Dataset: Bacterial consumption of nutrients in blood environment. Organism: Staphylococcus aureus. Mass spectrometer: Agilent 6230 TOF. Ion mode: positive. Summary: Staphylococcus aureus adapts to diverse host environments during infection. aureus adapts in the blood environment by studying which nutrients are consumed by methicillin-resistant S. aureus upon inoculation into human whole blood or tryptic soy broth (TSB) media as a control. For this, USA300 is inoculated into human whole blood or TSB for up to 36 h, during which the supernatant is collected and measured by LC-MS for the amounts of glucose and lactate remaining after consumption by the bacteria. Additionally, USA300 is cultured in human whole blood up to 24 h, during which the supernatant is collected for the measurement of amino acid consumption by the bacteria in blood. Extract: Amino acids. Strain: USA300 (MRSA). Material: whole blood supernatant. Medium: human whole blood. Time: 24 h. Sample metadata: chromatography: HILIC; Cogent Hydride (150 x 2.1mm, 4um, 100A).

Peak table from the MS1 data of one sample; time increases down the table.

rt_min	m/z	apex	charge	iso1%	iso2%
0.16	408.344	1.2e4	-	-	-
0.18	459.320	7.1e3	-	-	-
0.21	174.145	8.2e3	-	-	-
0.24	174.132	7.9e3	-	-	-
0.24	352.323	6.5e3	-	-	-
0.29	155.117	6.3e3	-	-	-
0.31	364.332	8.1e3	-	-	-
0.33	121.016	2.8e4	-	-	-
0.33	534.442	8.4e3	-	-	-
0.36	369.269	8.4e3	-	-	-
0.38	136.122	8.8e3	-	-	-
0.41	270.113	7.0e3	-	-	-
0.43	502.379	6.4e3	-	-	-
0.46	300.209	8.7e3	-	-	-
0.46	540.334	7.6e3	-	-	-
0.48	408.350	1.2e4	-	-	-
0.48	540.437	8.1e3	-	-	-
0.49	110.064	6.4e3	-	-	-
0.51	270.110	7.3e3	-	-	-
0.53	539.368	1.2e4	-	-	-
0.53	534.436	8.0e3	-	-	-
0.53	475.328	7.4e3	-	-	-
0.53	182.132	6.6e3	-	-	-
0.54	413.294	1.0e4	-	-	-
0.56	151.098	1.2e4	-	-	-
0.56	305.223	7.4e3	-	-	-
0.56	151.127	7.2e3	-	-	-
0.58	295.210	1.0e4	-	-	-
0.58	260.168	7.9e3	-	-	-
0.59	166.102	8.1e3	-	-	-
0.61	488.370	7.3e3	-	-	-
0.61	286.271	7.0e3	-	-	-
0.63	364.334	7.9e3	-	-	-
0.63	264.197	7.9e3	-	-	-
0.63	380.209	6.8e3	-	-	-
0.63	422.308	6.3e3	-	-	-
0.64	121.016	2.9e4	-	-	-
0.66	403.221	7.5e3	-	-	-
0.66	355.228	6.4e3	-	-	-
0.68	305.175	1.4e4	-	-	-
0.68	460.316	7.5e3	-	-	-
0.68	260.173	6.5e3	-	-	-
0.68	263.186	6.4e3	-	-	-
0.71	881.355	1.2e4	-	-	-
0.71	502.373	6.5e3	-	-	-
0.73	438.030	1.4e4	-	-	-
0.73	408.350	1.1e4	-	-	-
0.73	454.005	9.6e3	-	-	-
0.74	223.080	3.6e4	-	-	-
0.74	433.075	2.1e4	-	-	-
0.74	228.033	1.0e4	-	-	-
0.74	452.391	9.1e3	-	-	-
0.74	428.120	8.2e3	-	-	-
0.74	286.079	8.0e3	-	-	-
0.74	206.053	8.0e3	-	-	-
0.74	419.048	7.4e3	-	-	-
0.76	248.074	6.3e3	-	-	-
0.78	249.058	8.8e3	-	-	-
0.79	142.107	8.4e3	-	-	-
0.79	232.031	6.3e3	-	-	-
0.81	466.339	8.4e3	-	-	-
0.83	352.119	1.1e4	-	-	-
0.83	255.174	6.8e3	-	-	-
0.84	408.182	1.2e4	-	-	-
0.84	280.172	1.1e4	-	-	-
0.84	403.229	7.9e3	-	-	-
0.84	512.279	7.0e3	-	-	-
0.84	251.189	6.7e3	-	-	-
0.86	492.325	2.0e4	1	43	-
0.86	644.554	1.1e4	-	-	-
0.86	517.355	1.0e4	-	-	-
0.86	414.306	7.6e3	-	-	-
0.86	419.310	7.2e3	-	-	-
0.88	666.688	1.5e4	1	48	-
0.88	295.214	9.6e3	-	-	-
0.88	417.316	7.2e3	-	-	-
0.88	770.157	6.9e3	-	-	-
0.88	771.152	6.4e3	-	-	-
0.88	513.498	6.4e3	-	-	-
0.89	504.329	3.6e4	-	-	-
0.89	538.342	3.2e4	1	40	31
0.89	416.318	2.1e4	-	-	-
0.89	179.161	1.6e4	-	-	-
0.89	607.349	1.1e4	-	-	-
0.89	176.138	8.4e3	-	-	-
0.89	53.003	8.1e3	-	-	-
0.89	483.275	8.0e3	-	-	-
0.89	488.351	7.2e3	-	-	-
0.89	827.214	6.7e3	-	-	-
0.91	135.106	2.5e4	-	-	-
0.91	149.120	1.9e4	-	-	-
0.91	144.121	1.7e4	-	-	-
0.94	695.352	2.5e4	-	-	-
0.94	213.153	8.7e3	-	-	-
0.96	379.190	2.7e4	-	-	-
0.96	225.188	2.4e4	-	-	-
0.96	654.339	2.2e4	-	-	-
0.96	432.315	1.9e4	-	-	-
0.96	641.475	1.3e4	-	-	-
0.96	299.060	1.3e4	-	-	-
